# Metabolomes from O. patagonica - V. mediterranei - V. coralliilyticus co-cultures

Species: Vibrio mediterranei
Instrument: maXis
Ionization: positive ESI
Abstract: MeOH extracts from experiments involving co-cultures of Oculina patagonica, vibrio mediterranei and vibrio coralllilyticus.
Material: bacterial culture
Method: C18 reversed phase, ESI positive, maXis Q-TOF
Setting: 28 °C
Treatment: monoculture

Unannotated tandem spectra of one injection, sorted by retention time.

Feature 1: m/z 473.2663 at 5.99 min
120.9642 0.070, 194.9991 0.091, 290.9295 0.107, 308.9345 0.087, 313.2716 0.636, 346.9496 0.103, 353.2647 0.086, 415.2257 0.105, 431.1800 0.185, 433.2290 1.000, 434.2372 0.114, 449.1862 0.195, 450.1955 0.073, 467.2066 0.116

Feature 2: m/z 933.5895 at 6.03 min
173.0191 0.067, 313.2768 0.076, 339.2883 1.000, 340.2977 0.257, 393.2422 0.062, 433.2289 0.183, 436.2974 0.121, 454.2588 0.104, 454.3031 0.105, 476.2906 0.065, 480.3091 0.057, 480.3558 0.061, 622.0151 0.053, 622.0593 0.089

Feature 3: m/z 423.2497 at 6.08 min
113.0010 0.366, 121.1024 0.119, 152.8895 0.096, 163.1501 0.132, 169.0269 0.808, 170.0294 0.108, 176.0329 0.155, 199.0335 0.100, 217.9901 0.112, 234.1127 0.103, 256.0189 0.100, 311.2533 1.000, 312.2564 0.177, 323.1409 0.091

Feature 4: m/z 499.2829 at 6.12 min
120.9709 0.090, 195.0043 0.079, 290.9372 0.051, 308.9467 0.046, 313.2618 0.084, 339.2864 0.266, 379.2779 0.078, 441.2326 0.116, 457.1916 0.144, 458.2105 0.056, 459.2425 1.000, 460.2381 0.096, 475.2096 0.448, 476.2136 0.145

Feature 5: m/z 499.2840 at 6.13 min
120.9661 0.109, 149.1373 0.062, 176.9991 0.049, 195.0030 0.067, 339.2397 0.069, 339.2899 0.202, 441.2419 0.096, 441.2710 0.059, 457.2088 0.212, 458.1773 0.075, 458.2322 0.057, 459.2547 1.000, 475.2170 0.494, 476.2118 0.141

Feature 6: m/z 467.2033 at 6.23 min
128.9851 0.205, 175.1468 0.188, 191.1076 0.227, 198.9629 0.818, 200.9702 0.167, 219.0795 0.188, 224.9486 0.221, 242.9545 0.477, 298.9645 0.141, 311.0862 0.357, 355.0890 0.535, 362.9289 0.163, 459.9417 0.140, 467.2029 1.000

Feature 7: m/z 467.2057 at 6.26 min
129.0481 0.155, 155.0557 0.236, 198.9642 1.000, 216.0755 0.196, 220.9796 0.159, 242.9554 0.368, 243.9565 0.221, 254.2511 0.141, 296.2842 0.186, 311.0847 0.436, 327.2856 0.527, 355.0719 0.227, 367.2684 0.194, 402.8048 0.161

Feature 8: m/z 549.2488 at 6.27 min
118.9200 0.112, 136.0577 0.118, 192.9502 0.210, 228.9826 0.251, 302.0921 0.131, 321.1993 0.253, 334.0793 0.118, 401.1926 0.131, 402.9304 0.126, 419.1223 0.111, 457.2000 0.504, 475.2124 1.000, 476.2063 0.346, 493.2213 0.156

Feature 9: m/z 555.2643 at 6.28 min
151.1440 0.111, 198.9116 0.117, 198.9753 0.884, 234.9909 0.116, 243.0036 0.117, 254.9229 0.111, 349.0760 0.101, 437.1516 0.095, 460.8101 0.094, 463.2213 1.000, 464.2265 0.301, 473.3495 0.146, 535.0861 0.100, 555.2666 0.244

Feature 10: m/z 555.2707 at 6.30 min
147.9850 0.158, 192.1157 0.163, 198.9764 0.752, 248.1579 0.130, 296.1974 0.146, 421.2331 0.173, 437.2213 0.135, 463.2179 1.000, 464.2337 0.122, 465.2177 0.126, 465.9793 0.212, 474.3637 0.182, 553.3201 0.114, 555.2706 0.308

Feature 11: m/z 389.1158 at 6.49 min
112.9186 0.159, 141.0139 0.145, 149.0418 0.129, 207.0292 0.686, 208.0161 0.141, 223.0614 0.409, 225.0461 1.000, 226.0408 0.533, 227.0407 0.222, 281.0478 0.209, 299.0589 0.192, 301.0617 0.162, 306.0837 0.132, 370.0813 0.162

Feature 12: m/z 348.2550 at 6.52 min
103.0537 0.066, 110.0901 0.051, 120.0826 1.000, 121.9917 0.070, 123.1283 0.075, 131.0458 0.084, 149.0685 0.055, 166.0861 0.189, 167.0999 0.122, 260.9433 0.117, 291.9376 0.062

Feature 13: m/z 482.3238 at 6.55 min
212.9069 0.154, 238.9292 0.148, 239.9641 0.148, 308.2907 0.165, 309.2992 0.394, 310.3108 0.152, 311.3051 0.271, 313.2767 0.160, 315.8046 0.144, 318.8560 0.160, 339.3051 0.277, 341.3112 1.000, 341.3508 0.238, 342.2972 0.415

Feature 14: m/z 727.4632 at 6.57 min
135.0862 0.119, 386.2020 0.107, 429.2045 0.131, 469.2374 0.114, 505.4791 0.119, 542.8174 0.096, 570.4166 0.107, 576.6661 0.081, 616.0143 0.119, 643.1240 0.117, 660.0529 0.149, 694.2549 0.088, 725.4185 0.093, 727.4548 1.000

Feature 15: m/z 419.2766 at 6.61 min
202.1037 0.099, 244.0228 0.088, 293.1318 0.180, 305.0272 0.107, 328.2897 0.083, 331.3509 0.064, 339.8729 0.054, 371.2655 0.068, 375.0236 0.105, 379.1598 0.074, 415.1858 0.073, 417.2805 0.116, 419.2741 1.000

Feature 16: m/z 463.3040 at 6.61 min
123.0005 0.075, 142.0580 0.155, 169.9686 0.073, 174.9797 0.063, 191.0942 0.066, 203.0624 0.073, 225.9447 0.087, 263.9962 0.074, 264.9623 0.071, 313.2165 0.093, 341.2365 0.069, 343.1887 0.069, 346.0358 0.064, 463.3001 1.000

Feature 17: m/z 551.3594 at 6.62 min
111.0835 1.000, 135.0857 0.915, 205.0218 0.859, 208.9766 0.764, 242.9786 0.670, 250.8080 0.708, 344.1642 0.679, 429.7792 0.726, 454.7876 0.632, 463.2177 0.726, 466.2228 0.745, 494.9564 0.679, 505.2913 0.698, 548.2252 1.000

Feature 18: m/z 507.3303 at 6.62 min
119.9929 0.062, 191.9683 0.058, 195.0044 0.066, 221.0557 0.069, 242.9874 0.072, 259.1388 0.073, 370.8742 0.056, 381.1881 0.104, 401.4293 0.093, 415.1917 0.058, 485.2302 0.058, 504.1689 0.058, 505.4053 0.072, 507.3289 1.000

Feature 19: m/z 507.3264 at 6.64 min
109.1007 0.091, 121.1062 0.090, 126.0693 0.104, 158.9690 0.065, 164.9232 0.063, 184.1045 0.082, 211.0631 0.075, 263.1987 0.089, 341.1481 0.065, 367.3040 0.084, 372.8065 0.065, 376.8915 0.068, 384.8127 0.086, 507.3327 1.000

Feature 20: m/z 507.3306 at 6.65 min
98.0352 0.146, 133.8227 0.068, 150.9372 0.088, 155.0686 0.110, 182.9021 0.081, 237.0904 0.084, 308.9981 0.072, 322.1822 0.068, 334.2083 0.069, 357.1676 0.104, 367.3087 0.072, 371.2207 0.072, 465.7768 0.079, 507.3344 1.000

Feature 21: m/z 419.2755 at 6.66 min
99.9749 0.053, 177.9589 0.044, 262.0791 0.046, 276.1135 0.050, 283.1552 0.034, 293.1539 0.076, 306.0343 0.056, 334.7555 0.018, 350.8687 0.074, 358.8614 0.041, 375.1742 0.059, 393.2051 0.026, 419.2715 1.000

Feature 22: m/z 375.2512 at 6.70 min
120.0817 0.332, 184.9728 0.109, 203.0754 0.161, 227.0620 0.109, 244.8691 0.168, 249.8889 0.096, 313.2052 0.136, 315.0864 0.063, 375.2523 1.000

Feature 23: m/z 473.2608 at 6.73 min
138.0594 0.326, 149.0634 0.291, 149.1262 0.372, 209.0160 0.347, 231.1342 0.301, 251.0501 0.266, 257.1399 0.220, 313.0613 0.333, 329.2067 0.234, 339.2876 1.000, 357.2294 0.294, 357.9475 0.213, 379.2699 0.376, 439.2095 0.216

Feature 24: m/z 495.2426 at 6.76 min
130.0564 0.583, 156.9636 1.000, 198.9861 0.348, 200.9998 0.385, 212.9937 0.861, 230.9986 0.615, 261.1214 0.588, 289.9411 0.348, 299.0260 0.423, 352.9536 0.428, 361.9676 0.369, 401.2540 0.460, 419.0896 0.401, 463.2311 0.802

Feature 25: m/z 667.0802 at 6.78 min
186.9609 0.076, 232.9482 0.087, 313.0761 0.081, 348.8669 0.076, 383.0406 0.082, 416.9578 0.094, 457.9749 0.075, 487.6848 0.086, 536.9903 0.077, 540.0188 0.214, 569.1573 0.080, 588.3134 0.084, 622.0289 1.000, 623.0501 0.271

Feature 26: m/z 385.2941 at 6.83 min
111.1210 0.110, 175.1100 0.111, 228.0757 0.122, 246.0448 0.094, 298.2748 0.118, 300.1532 0.042, 318.1755 0.111, 342.2477 0.077, 351.8796 0.077, 383.2190 0.050, 385.2901 1.000

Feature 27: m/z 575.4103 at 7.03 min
172.8867 0.142, 230.9843 0.135, 235.1564 0.114, 251.1472 0.108, 252.9286 0.100, 277.0931 0.104, 277.8471 0.091, 308.9911 0.102, 312.1980 0.107, 313.8223 0.105, 369.2287 0.091, 411.0534 0.110, 437.1113 0.108, 575.4074 1.000

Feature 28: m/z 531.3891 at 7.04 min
134.0918 0.115, 210.9657 0.101, 214.0342 0.079, 231.0604 0.132, 268.8854 0.097, 277.1096 0.092, 314.7720 0.068, 338.8477 0.096, 349.1880 0.069, 355.2119 0.065, 370.9532 0.092, 378.2915 0.098, 473.2069 0.078, 531.3857 1.000

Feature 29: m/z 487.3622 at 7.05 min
126.0271 0.073, 133.1011 0.329, 134.1046 0.113, 240.8806 0.082, 241.0360 0.064, 247.0023 0.095, 294.9198 0.040, 319.0994 0.072, 329.2141 0.072, 487.3549 1.000

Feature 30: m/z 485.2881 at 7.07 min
109.0123 0.867, 111.0764 0.817, 133.0911 1.000, 133.1065 0.525, 134.1049 0.517, 149.0964 0.717, 177.1106 0.467, 221.9123 0.700, 299.1669 0.600, 310.3102 0.775, 323.2285 0.675, 329.2021 0.742, 341.2307 0.850, 443.2447 0.450

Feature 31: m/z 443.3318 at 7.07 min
192.9152 0.076, 233.0454 0.065, 254.9864 0.041, 359.2570 0.099, 383.2089 0.033, 387.2642 0.045, 443.3369 1.000

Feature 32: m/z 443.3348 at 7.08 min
170.0348 0.875, 272.0671 0.375, 319.0039 0.975, 321.0041 1.000, 436.2437 0.838

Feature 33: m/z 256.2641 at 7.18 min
102.0911 0.096, 116.1050 0.075, 116.9716 0.100, 131.1309 0.062, 157.1037 0.070, 159.0379 0.075, 159.0970 0.074, 176.9780 0.064, 214.2101 0.109, 256.2628 1.000

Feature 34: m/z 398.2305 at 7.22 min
115.9597 0.107, 122.0692 0.114, 149.0191 1.000, 150.0249 0.228, 164.0712 0.113, 240.0926 0.580, 266.0711 0.245, 267.0827 0.228, 268.0887 0.345, 269.0967 0.171, 285.0873 0.157, 296.1358 0.141, 314.1202 0.140, 369.2028 0.143

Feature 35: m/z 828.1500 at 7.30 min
174.9922 0.105, 330.1855 0.117, 477.1129 0.112, 478.2225 0.095, 519.1894 0.138, 556.0217 0.131, 633.2615 0.107, 634.1629 0.100, 651.1661 0.090, 706.9448 0.160, 789.0199 0.087, 824.3719 0.148, 825.3881 0.092, 828.1503 1.000

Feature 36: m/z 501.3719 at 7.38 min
167.9907 0.123, 187.0631 0.068, 206.9618 0.107, 281.2309 0.073, 304.8270 0.089, 325.0850 0.066, 339.2834 0.118, 348.8189 0.066, 417.2642 0.105, 460.2607 0.098, 501.3755 1.000

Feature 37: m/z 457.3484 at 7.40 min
252.1595 0.070, 314.2798 0.117, 337.1812 0.124, 416.2290 0.085, 455.3804 0.139, 457.3492 1.000

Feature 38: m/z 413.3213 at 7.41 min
153.0484 0.094, 154.0890 0.098, 209.1909 0.097, 217.0407 0.142, 227.0836 0.139, 301.1363 0.129, 337.1806 0.116, 410.2768 0.087, 413.3168 1.000

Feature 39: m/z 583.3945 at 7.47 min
213.1648 0.136, 233.1710 0.290, 255.1612 0.165, 264.0569 0.171, 317.7942 0.106, 332.9688 0.141, 334.1536 0.151, 334.9877 0.126, 456.6877 0.160, 497.2349 0.115, 522.2875 0.108, 555.7512 0.204, 581.2919 0.110, 583.3879 1.000

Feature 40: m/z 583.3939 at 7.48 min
117.0902 0.539, 156.9652 0.539, 210.8376 0.504, 301.9438 0.829, 308.7489 0.727, 331.1860 0.556, 358.0100 0.556, 390.2427 0.556, 459.2937 0.624, 498.2245 0.547, 558.0554 0.530, 558.1950 1.000, 562.3726 0.496, 581.0896 0.504

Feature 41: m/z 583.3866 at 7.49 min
132.9902 0.687, 140.0775 1.000, 156.9850 0.449, 157.1022 0.680, 255.1615 0.707, 273.1726 0.598, 310.9767 0.449, 359.9639 0.497, 389.2554 0.483, 485.3208 0.578, 505.3076 0.435, 558.0524 0.510, 561.2646 0.653, 561.3856 0.510

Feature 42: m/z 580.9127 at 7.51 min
117.1143 0.680, 175.1331 0.592, 176.1380 0.757, 238.1964 0.505, 256.0162 0.650, 331.1816 0.505, 341.1950 0.757, 360.1355 0.680, 361.8668 0.757, 448.3282 0.650, 453.1335 0.767, 498.9314 1.000, 499.0293 0.563, 564.3619 0.641

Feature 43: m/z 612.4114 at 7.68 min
172.0298 0.073, 175.1262 0.105, 198.8551 0.106, 206.8843 0.102, 255.1354 0.074, 304.9903 0.155, 331.2048 0.118, 379.3230 0.089, 419.0279 0.113, 438.1916 0.096, 609.3377 0.083, 610.2934 0.069, 610.3599 0.071, 612.4067 1.000

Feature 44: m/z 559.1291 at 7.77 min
204.0506 0.074, 223.0744 0.114, 226.0434 0.081, 267.0056 0.081, 285.1476 0.091, 301.0791 0.070, 357.0722 0.090, 403.2296 0.090, 426.1552 0.123, 437.2242 0.064, 461.0117 0.097, 500.3125 0.065, 557.3044 0.081, 559.1311 1.000

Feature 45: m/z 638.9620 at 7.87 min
210.0574 0.956, 250.8544 0.824, 304.8463 0.725, 334.1917 0.890, 337.0693 0.780, 371.2371 0.780, 396.2137 0.835, 421.2935 0.714, 429.1478 0.956, 429.2891 0.703, 506.3705 0.868, 525.2825 1.000, 564.3827 0.846, 637.3540 0.736

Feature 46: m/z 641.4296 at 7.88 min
171.0117 0.121, 175.1392 0.116, 183.1081 0.130, 200.0491 0.106, 200.8610 0.112, 200.9596 0.146, 295.0512 0.118, 339.3218 0.152, 359.0341 0.159, 384.2891 0.132, 435.3588 0.098, 498.0329 0.102, 569.3522 0.104, 641.4280 1.000

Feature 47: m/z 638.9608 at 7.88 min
140.0768 0.598, 146.1060 0.626, 163.1795 0.860, 291.2104 0.682, 362.9808 1.000, 389.2556 0.645, 390.0753 0.617, 396.3331 0.551, 464.8197 0.878, 492.8839 0.589, 500.3073 0.561, 527.3939 0.607, 603.1324 0.533, 636.6366 0.580

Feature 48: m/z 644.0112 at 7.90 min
134.9822 0.095, 153.0064 0.116, 155.0199 0.070, 171.1078 0.102, 311.2685 0.072, 329.9438 0.072, 391.2479 0.071, 414.9702 0.069, 524.6630 0.081, 539.2007 0.084, 602.0420 0.070, 641.4288 0.929, 641.9364 1.000, 642.4431 0.395

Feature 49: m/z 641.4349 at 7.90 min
119.0940 0.045, 122.0196 0.059, 206.9457 0.056, 226.1138 0.048, 349.1233 0.066, 350.8280 0.073, 366.0647 0.054, 371.2409 0.048, 389.2426 0.047, 546.1890 0.048, 561.2373 0.051, 583.3488 0.046, 622.4163 0.050, 641.4357 1.000

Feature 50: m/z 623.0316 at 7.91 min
269.9417 0.086, 289.9444 0.109, 331.9551 0.149, 351.9658 0.124, 393.9736 0.321, 413.9813 0.175, 415.9747 0.128, 455.9905 0.191, 475.9915 0.216, 477.9933 0.517, 540.0073 0.975, 541.0136 0.096, 558.0176 0.365, 623.0286 1.000

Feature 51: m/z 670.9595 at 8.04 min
135.0777 0.095, 172.0117 0.104, 196.8675 0.113, 198.8494 0.108, 224.9390 0.120, 313.1251 0.162, 357.2368 0.099, 361.0302 0.122, 412.8529 0.117, 450.7205 0.110, 464.9694 0.117, 501.8177 0.092, 506.3548 0.158, 670.9589 1.000

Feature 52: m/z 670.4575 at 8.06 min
108.0898 0.101, 115.0816 0.109, 192.0260 0.095, 287.1485 0.087, 293.1465 0.092, 302.1987 0.109, 342.2068 0.091, 389.0547 0.101, 389.2352 0.096, 393.9174 0.092, 526.9880 0.090, 594.1002 0.100, 622.0366 0.148, 670.4523 1.000

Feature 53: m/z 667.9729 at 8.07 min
97.0997 0.242, 109.9327 0.279, 115.0855 0.276, 153.0041 0.349, 212.1039 0.276, 233.1739 0.282, 280.0584 0.302, 325.1780 0.211, 326.1628 0.290, 379.3001 0.245, 622.0271 1.000, 622.1562 0.302, 623.0108 0.346, 666.4637 0.217

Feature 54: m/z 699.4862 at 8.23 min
97.0648 0.631, 99.0640 0.812, 99.0844 0.943, 190.9015 0.770, 203.1339 0.598, 270.2785 0.623, 285.8134 0.696, 306.1323 1.000, 444.7232 0.606, 447.2971 0.631, 530.9851 0.680, 591.3877 0.582, 650.1664 0.705, 697.5067 0.590

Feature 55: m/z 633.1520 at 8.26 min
97.1043 0.064, 122.1046 0.085, 162.9074 0.052, 183.1705 0.054, 223.0643 0.155, 269.0015 0.076, 283.2684 0.063, 356.0650 0.050, 357.0698 0.065, 361.0328 0.059, 493.4273 0.428, 494.4214 0.119, 495.4178 0.078, 633.1526 1.000

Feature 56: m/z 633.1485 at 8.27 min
183.1733 0.169, 227.0457 0.073, 233.1435 0.068, 237.2201 0.066, 285.0064 0.094, 286.0208 0.099, 301.0693 0.108, 311.2631 0.068, 341.0175 0.072, 414.9653 0.066, 493.4373 0.433, 494.4333 0.240, 495.4283 0.080, 633.1472 1.000

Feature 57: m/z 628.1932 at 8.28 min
167.0683 0.214, 223.0600 0.309, 225.0487 0.362, 267.0038 0.214, 268.9892 0.319, 281.0474 0.236, 285.0099 0.756, 299.0660 0.354, 355.0702 1.000, 356.0599 0.469, 357.0592 0.273, 359.0282 0.281, 373.1233 0.208, 430.0717 0.250

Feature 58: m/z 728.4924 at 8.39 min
111.0796 0.151, 167.0828 0.217, 260.8929 0.162, 291.2219 0.149, 332.9920 0.133, 384.7294 0.166, 393.1384 0.168, 412.9543 0.137, 504.6725 0.197, 546.5930 0.139, 555.2531 0.159, 559.4291 0.164, 661.9600 0.188, 728.5016 1.000

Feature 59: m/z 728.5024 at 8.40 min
97.1038 0.238, 175.1331 0.131, 192.9087 0.162, 222.9225 0.140, 224.9872 0.198, 284.8142 0.123, 304.9271 0.179, 320.1857 0.204, 338.3395 0.156, 446.7039 0.183, 447.7393 0.183, 518.9803 0.129, 621.3558 0.117, 728.5056 1.000

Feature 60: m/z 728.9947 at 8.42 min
110.0574 1.000, 125.0824 0.557, 207.1039 0.761, 242.8351 0.681, 313.2104 0.743, 365.1497 0.743, 384.7429 0.726, 399.1792 0.584, 427.2325 0.602, 560.2101 0.584, 563.4195 0.761, 685.4417 0.495, 709.5815 0.522, 726.6115 0.655
